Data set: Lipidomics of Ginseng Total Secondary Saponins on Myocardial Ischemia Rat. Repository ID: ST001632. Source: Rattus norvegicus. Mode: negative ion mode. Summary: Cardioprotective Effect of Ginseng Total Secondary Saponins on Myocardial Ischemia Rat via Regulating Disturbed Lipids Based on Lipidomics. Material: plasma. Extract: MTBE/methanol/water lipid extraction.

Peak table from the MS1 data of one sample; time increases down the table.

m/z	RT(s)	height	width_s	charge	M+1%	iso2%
826.332	633	3.5e3	8	-	-	-
744.653	633	3.5e3	4	-	-	-
745.263	633	3.5e3	4	-	-	-
744.728	633	3.2e3	4	2	73	-
744.666	633	3.1e3	4	-	-	-
406.206	633	2.9e3	5	-	-	-
744.173	633	2.9e3	4	2	128	-
745.297	633	2.8e3	4	-	-	-
744.768	633	2.6e3	4	2	110	-
744.153	633	2.2e3	4	-	-	-
743.999	633	2.1e3	4	-	-	-
744.119	633	2.1e3	4	-	-	-
744.060	633	2.1e3	4	-	-	-
744.876	633	2.0e3	4	-	-	-
744.835	633	1.9e3	4	-	-	-
745.070	633	1.9e3	4	-	-	-
743.920	633	1.8e3	4	-	-	-
744.026	633	1.8e3	4	-	-	-
744.040	633	1.7e3	7	-	-	-
736.431	633	1.5e3	9	-	-	-
746.405	633	1.4e3	9	-	-	-
743.887	633	1.2e3	6	-	-	-
634.447	634	9.9e3	7	-	-	-
663.474	635	1.3e4	6	1	32	-
734.302	635	1.5e3	7	-	-	-
734.488	635	1.3e3	6	-	-	-
761.450	638	9.7e2	12	-	-	-
581.141	640	9.0e3	5	-	-	-
501.315	640	6.5e3	9	-	-	-
493.336	641	4.6e3	5	-	-	-
465.302	641	3.2e3	5	-	-	-
597.365	642	5.1e3	5	-	-	-
748.410	645	3.3e3	4	-	-	-
692.412	646	6.0e3	5	-	-	-
641.416	646	2.9e3	7	-	-	-
577.376	647	5.4e3	5	-	-	-
665.488	649	3.5e3	5	-	-	-
718.428	650	6.8e3	7	-	-	-
775.393	654	4.3e3	4	-	-	-
775.429	655	2.1e3	4	-	-	-
505.333	656	8.6e3	4	-	-	-
828.555	656	5.6e3	14	1	47	-
522.323	656	3.3e3	7	-	-	-
939.644	656	2.5e3	14	-	-	-
567.537	657	1.2e4	7	1	34	-
827.563	657	7.3e3	22	-	-	-
529.333	657	3.2e3	5	-	-	-
676.457	657	2.4e3	5	-	-	-
610.418	657	1.5e3	10	-	-	-
805.410	657	1.2e3	8	-	-	-
621.438	658	5.4e3	5	1	49	-
725.510	658	2.1e3	11	-	-	-
762.426	659	1.3e4	5	1	51	-
789.445	659	4.0e3	9	-	-	-
610.446	661	8.4e3	5	-	-	-
509.331	662	1.5e4	5	1	41	-
950.676	662	4.1e3	9	-	-	-
894.478	663	5.7e3	3	-	-	-
636.462	663	4.4e3	5	-	-	-
713.453	663	1.1e3	10	-	-	-
621.401	664	1.2e4	7	1	53	-
638.441	665	1.3e4	7	1	29	-
419.296	665	9.4e3	5	1	28	-
637.409	667	8.9e3	4	-	-	-
895.473	670	5.1e3	3	-	-	-
750.529	670	3.6e3	9	-	-	-
878.483	670	3.2e3	5	-	-	-
740.475	671	9.5e2	9	-	-	-
777.513	673	2.7e3	13	-	-	-
818.557	674	3.9e3	7	-	-	-
879.478	675	1.6e4	5	1	56	-
852.459	675	7.2e3	5	1	60	-
717.519	675	6.2e3	7	1	56	-
715.366	675	5.5e3	5	-	-	-
931.479	675	2.2e3	4	-	-	-
642.386	676	9.5e3	4	-	-	-
664.368	676	6.5e3	5	-	-	-
615.367	676	6.3e3	5	-	-	-
637.349	676	4.2e3	4	-	-	-
617.365	676	2.2e3	5	-	-	-
732.356	677	1.7e3	4	-	-	-
762.535	678	1.6e3	4	-	-	-
761.498	679	6.5e3	7	1	37	-
776.510	679	6.1e3	13	-	-	-
763.514	679	5.8e3	5	1	49	-
790.458	680	8.5e3	5	1	46	-
800.486	680	6.7e3	5	1	56	-
897.636	680	4.5e3	5	-	-	-
868.475	680	2.5e3	7	-	-	-
795.540	680	1.9e3	8	-	-	-
720.444	682	5.6e3	7	-	-	-
812.486	682	2.7e3	7	-	-	-
522.323	683	4.0e3	7	-	-	-
829.560	683	1.4e3	7	-	-	-
725.511	683	1.4e3	7	-	-	-
573.321	685	4.5e3	9	-	-	-
672.150	685	3.9e3	7	-	-	-
505.333	686	1.4e4	7	1	33	-
723.147	686	3.2e3	5	-	-	-
842.557	689	2.9e3	10	-	-	-
763.562	690	1.2e4	5	1	39	-
764.509	691	1.1e4	5	1	44	-
731.535	691	4.3e3	7	1	48	-
904.578	691	1.4e3	5	-	-	-
610.351	692	6.7e3	3	-	-	-
845.508	692	5.2e3	4	1	55	-
776.509	692	3.6e3	7	1	60	-
764.546	693	5.5e3	5	1	38	-
649.433	693	4.9e3	4	-	-	-
854.499	693	4.0e3	5	-	-	-
730.504	693	2.2e3	11	-	-	-
814.503	694	1.0e4	10	1	60	-
804.474	694	9.8e3	4	1	44	-
882.491	694	3.2e3	5	-	-	-
769.551	694	2.7e3	9	-	-	-
763.514	697	4.3e3	8	-	-	-
666.472	697	3.6e3	5	-	-	-
855.504	698	8.7e3	10	1	45	-
846.588	699	2.4e3	5	-	-	-
610.420	700	1.6e3	19	-	-	-
830.499	701	1.4e4	4	1	68	24
738.509	701	1.3e4	9	-	-	-
677.458	701	1.1e4	4	-	-	-
709.506	701	9.1e3	3	-	-	-
922.562	701	8.7e3	4	-	-	-
872.546	701	5.2e3	7	1	62	-
600.344	701	2.7e3	3	-	-	-
745.424	701	2.2e3	11	-	-	-
723.419	702	6.0e3	3	-	-	-
750.438	702	5.7e3	4	1	61	-
838.517	702	2.7e3	3	-	-	-
714.509	703	1.4e4	4	1	43	-
819.567	703	1.3e4	5	1	49	-
764.524	703	9.5e3	5	-	-	-
743.397	703	9.3e3	5	-	-	-
843.504	703	9.2e3	4	1	57	-
479.357	703	4.9e3	5	-	-	-
665.381	703	4.4e3	5	-	-	-
505.352	703	3.9e3	7	-	-	-
752.454	703	3.8e3	4	-	-	-
557.458	703	2.3e3	7	-	-	-
939.644	704	1.1e4	10	1	49	26
643.399	704	9.2e3	4	-	-	-
670.418	704	6.9e3	5	-	-	-
744.423	704	4.6e3	12	-	-	-
633.438	704	3.2e3	5	-	-	-
836.560	704	1.9e3	7	-	-	-
413.279	704	1.8e3	9	-	-	-
746.531	704	1.2e3	5	-	-	-
803.510	705	1.1e4	7	1	52	-
966.663	705	6.7e3	10	1	44	-
830.529	705	6.1e3	5	-	-	-
519.373	705	6.1e3	3	-	-	-
1151.709	705	5.9e3	5	-	-	-
871.498	705	5.7e3	7	-	-	-
838.595	705	4.6e3	15	-	-	-
950.676	705	4.4e3	16	-	-	-
829.512	705	3.9e3	5	-	-	-
784.562	705	3.1e3	5	-	-	-
797.513	705	2.6e3	7	-	-	-
506.336	705	2.2e3	13	-	-	-
601.394	705	1.6e3	9	-	-	-
819.481	705	1.5e3	11	-	-	-
627.409	706	5.0e3	23	-	-	-
723.463	706	4.2e3	4	-	-	-
793.482	706	2.9e3	9	-	-	-
898.515	706	2.6e3	4	-	-	-
830.563	706	2.0e3	14	-	-	-
949.510	708	8.1e3	5	1	35	-
939.482	708	2.5e3	5	-	-	-
725.510	708	2.2e3	14	-	-	-
745.758	708	8.8e2	5	-	-	-
966.550	709	6.8e3	5	1	50	-
600.390	709	4.4e3	19	-	-	-
915.552	709	3.8e3	3	-	-	-
791.491	709	3.1e3	7	-	-	-
907.535	711	4.7e3	5	-	-	-
852.577	711	4.3e3	7	-	-	-
628.413	711	2.1e3	19	-	-	-
771.567	712	1.3e4	6	1	41	-
798.530	712	1.3e4	5	1	43	-
818.556	712	8.6e3	4	-	-	-
762.509	712	7.6e3	8	1	34	-
807.503	712	4.3e3	5	-	-	-
875.540	712	3.1e3	7	-	-	-
942.498	713	1.0e4	5	1	47	-
993.495	713	1.0e4	4	1	47	-
428.765	714	1.3e4	3	-	-	-
765.577	714	1.2e4	6	1	33	-
915.478	714	1.1e4	4	-	-	-
941.481	714	3.6e3	4	-	-	-
857.286	714	2.3e3	7	3	219	-
857.182	714	2.1e3	4	2	155	-
857.202	714	1.9e3	8	-	-	-
732.518	714	1.8e3	6	-	-	-
836.544	715	1.4e4	6	1	45	-
949.672	715	5.8e3	36	-	-	-
857.833	715	1.8e3	4	2	101	-
437.280	716	1.5e4	5	2	47	-
416.759	716	1.5e4	5	-	-	-
834.503	716	1.3e4	3	-	-	-
900.576	716	1.2e4	7	1	65	-
864.532	716	8.5e3	6	1	54	-
891.550	716	7.2e3	9	1	58	-
764.524	716	4.8e3	6	1	36	-
802.564	716	4.7e3	4	-	-	-
918.498	716	4.4e3	5	-	-	-
891.477	716	3.8e3	5	-	-	-
800.472	716	3.6e3	3	-	-	-
441.767	717	8.5e3	5	-	-	-
951.523	717	7.9e3	5	1	68	-
892.533	718	4.5e3	8	-	-	-
782.499	718	4.3e3	6	-	-	-
828.578	718	4.3e3	4	-	-	-
745.485	718	3.4e3	11	-	-	-
759.567	719	1.0e4	6	1	42	-
778.569	719	9.8e3	5	-	-	-
716.524	719	7.2e3	5	-	-	-
927.524	719	7.2e3	5	-	-	-
850.598	719	7.2e3	5	-	-	-
986.537	719	6.8e3	5	-	-	-
908.520	719	6.2e3	4	1	66	-
850.643	719	5.6e3	5	-	-	-
850.485	719	5.4e3	4	1	51	-
850.660	719	5.1e3	5	-	-	-
400.272	719	4.3e3	5	-	-	-
850.410	719	3.9e3	7	-	-	-
850.433	719	3.7e3	5	-	-	-
850.392	719	2.8e3	5	-	-	-
790.517	719	2.5e3	5	-	-	-
851.719	719	1.3e3	8	-	-	-
868.533	720	1.2e4	6	1	40	-
425.286	720	1.1e4	5	-	-	-
850.608	720	9.2e3	5	-	-	-
850.616	720	6.8e3	4	-	-	-
787.475	720	6.8e3	4	-	-	-
850.494	720	6.3e3	9	1	44	-
850.633	720	5.9e3	5	-	-	-
850.502	720	5.6e3	5	-	-	-
429.767	720	4.6e3	5	-	-	-
850.467	720	4.4e3	8	1	61	-
850.668	720	4.1e3	4	-	-	-
850.650	720	4.0e3	8	-	-	-
850.685	720	4.0e3	4	-	-	-
850.419	720	3.9e3	7	-	-	-
850.450	720	3.8e3	4	1	46	-
850.441	720	3.3e3	5	-	-	-
555.304	720	2.7e3	29	-	-	-
850.380	720	2.6e3	6	3	107	-
829.561	720	2.5e3	4	-	-	-
850.365	720	2.4e3	4	3	115	-
850.823	720	2.0e3	4	-	-	-
786.509	721	7.2e3	5	1	41	-
862.544	721	5.3e3	5	-	-	-
850.757	721	2.8e3	7	-	-	-
816.532	722	1.4e4	5	1	56	-
719.431	722	1.2e3	5	-	-	-
939.523	723	1.4e4	4	-	-	-
860.583	723	5.0e3	3	-	-	-
766.541	723	4.2e3	7	-	-	-
877.581	725	1.5e4	11	-	-	-
869.557	725	1.4e4	4	1	38	-
851.594	726	4.0e3	4	-	-	-
761.547	729	1.0e4	5	-	-	-
748.803	729	1.0e4	12	-	-	-
747.944	729	9.5e3	13	-	-	-
747.018	729	9.5e3	10	-	-	-
747.923	729	9.1e3	10	-	-	-
747.804	730	1.4e4	12	3	68	-
747.832	730	1.3e4	7	3	91	-
747.899	730	1.3e4	7	3	99	-
747.137	730	1.1e4	5	-	-	-
747.011	730	1.1e4	11	3	217	-
747.076	730	1.0e4	7	-	-	-
748.113	730	9.9e3	15	-	-	-
746.843	730	9.6e3	10	3	105	-
748.191	730	7.7e3	13	-	-	-
746.928	730	7.4e3	9	-	-	-
747.853	731	1.5e4	10	3	68	-
747.845	731	1.5e4	11	3	69	-
747.798	731	1.5e4	8	2	94	-
747.908	731	1.5e4	8	3	70	-
748.353	731	1.5e4	12	3	104	-
747.126	731	1.4e4	6	-	-	-
748.677	731	1.4e4	8	-	-	-
747.818	731	1.4e4	10	3	76	-
748.795	731	1.3e4	9	1	49	-
747.879	731	1.2e4	12	3	118	-
746.975	731	1.2e4	5	3	156	-
760.420	731	1.2e4	7	-	-	-
747.894	731	1.2e4	9	3	110	-
748.767	731	1.2e4	7	-	-	-
747.158	731	1.2e4	14	-	-	-
747.088	731	1.1e4	12	1	75	87
746.879	731	1.1e4	5	3	148	-
748.741	731	1.1e4	8	-	-	-
748.780	731	1.0e4	9	-	-	-
760.431	731	1.0e4	20	-	-	-
748.825	731	1.0e4	8	-	-	-
760.669	731	9.7e3	7	-	-	-
747.112	731	9.6e3	9	-	-	-
747.023	731	9.4e3	6	-	-	-
760.625	731	9.2e3	21	-	-	-
748.900	731	9.0e3	10	2	134	-
748.866	731	8.6e3	6	-	-	-
746.650	731	8.2e3	5	3	89	-
746.814	731	8.1e3	9	-	-	-
747.957	731	8.0e3	9	3	134	-
748.852	731	7.3e3	10	-	-	-
746.715	731	6.5e3	13	3	124	-
746.937	731	5.9e3	10	-	-	-
748.390	732	1.6e4	7	3	74	-
748.809	732	1.4e4	6	-	-	-
747.935	732	1.4e4	11	3	79	-
746.952	732	1.3e4	8	3	137	-
760.644	732	1.3e4	7	-	-	-
760.621	732	1.2e4	7	-	-	-
761.537	732	1.2e4	12	-	-	-
747.097	732	1.0e4	8	-	-	-
748.838	732	1.0e4	6	-	-	-
748.077	732	1.0e4	7	3	177	-
747.969	732	1.0e4	12	3	134	-
748.882	732	1.0e4	9	-	-	-
746.964	732	9.8e3	10	3	188	-
748.089	732	9.3e3	8	3	198	-
746.295	732	8.9e3	10	-	-	-
748.760	732	7.9e3	12	3	119	-
746.907	732	7.7e3	13	3	202	-
748.217	732	6.9e3	10	-	-	-
746.829	732	6.2e3	8	3	196	-
747.272	733	1.5e4	11	2	127	-
748.705	733	1.4e4	8	-	-	-
747.915	733	1.3e4	8	3	71	-
747.066	733	1.3e4	10	-	-	-
747.003	733	7.9e3	16	-	-	-
748.148	733	7.1e3	12	-	-	-
746.859	733	6.5e3	6	3	188	-
748.692	734	1.4e4	8	-	-	-
747.033	734	1.1e4	12	3	209	-
747.948	734	1.0e4	9	3	100	-
747.886	734	1.0e4	13	3	147	-
760.388	734	9.4e3	11	-	-	-
748.123	734	9.3e3	7	-	-	-
747.980	734	9.1e3	10	3	156	-
747.102	734	8.5e3	10	-	-	-
747.867	734	8.2e3	16	3	177	-
747.043	734	8.0e3	10	-	-	-
746.918	734	7.9e3	10	-	-	-
748.788	735	1.3e4	7	-	-	-
749.473	735	1.1e4	12	-	-	-
748.942	735	9.4e3	8	2	116	-
746.897	735	8.9e3	11	-	-	-
749.376	735	8.8e3	6	-	-	-
747.118	735	7.6e3	6	-	-	-
827.542	738	7.7e3	5	-	-	-
803.735	738	6.6e3	5	-	-	-
746.941	738	5.1e3	9	-	-	-
762.501	740	8.4e3	11	-	-	-
748.166	740	4.6e3	5	-	-	-
759.538	740	4.1e3	6	-	-	-
738.508	741	1.3e4	6	-	-	-
832.535	742	1.5e4	11	-	-	-
927.583	742	7.1e3	6	-	-	-
760.372	742	5.8e3	9	3	113	-
760.581	743	1.4e4	9	-	-	-
760.601	743	1.2e4	8	1	34	-
760.630	743	1.0e4	12	1	45	-
762.483	743	6.1e3	10	-	-	-
760.657	743	5.3e3	8	1	73	-
851.565	743	4.6e3	11	-	-	-
817.511	744	8.5e3	10	-	-	-
760.363	744	8.2e3	7	3	72	-
760.649	744	7.8e3	6	-	-	-
760.635	744	7.4e3	8	1	61	-
760.349	744	7.0e3	5	3	92	-
760.388	744	6.7e3	9	3	89	-
760.768	744	6.2e3	8	-	-	-
760.670	744	5.7e3	6	1	67	-
761.448	744	5.4e3	9	-	-	-
760.278	744	4.9e3	7	3	178	-
760.142	744	4.2e3	10	-	-	-
760.411	745	1.1e4	7	1	52	-
911.569	745	1.1e4	9	-	-	-
782.496	745	9.5e3	6	-	-	-
760.391	745	6.4e3	7	1	60	-
760.338	745	5.3e3	12	3	121	-
761.444	745	5.0e3	6	-	-	-
760.664	745	4.9e3	9	-	-	-
761.435	745	4.6e3	14	-	-	-
760.745	745	4.3e3	9	-	-	-
790.560	746	1.1e4	7	-	-	-
828.532	746	5.2e3	9	-	-	-
760.838	746	4.6e3	7	-	-	-
899.567	747	6.9e3	6	-	-	-
673.482	747	6.2e3	5	-	-	-
878.293	747	3.8e3	4	2	111	-
879.432	747	3.7e3	6	-	-	-
740.493	748	1.2e4	7	-	-	-
740.525	748	1.1e4	6	-	-	-
879.537	748	7.3e3	5	-	-	-
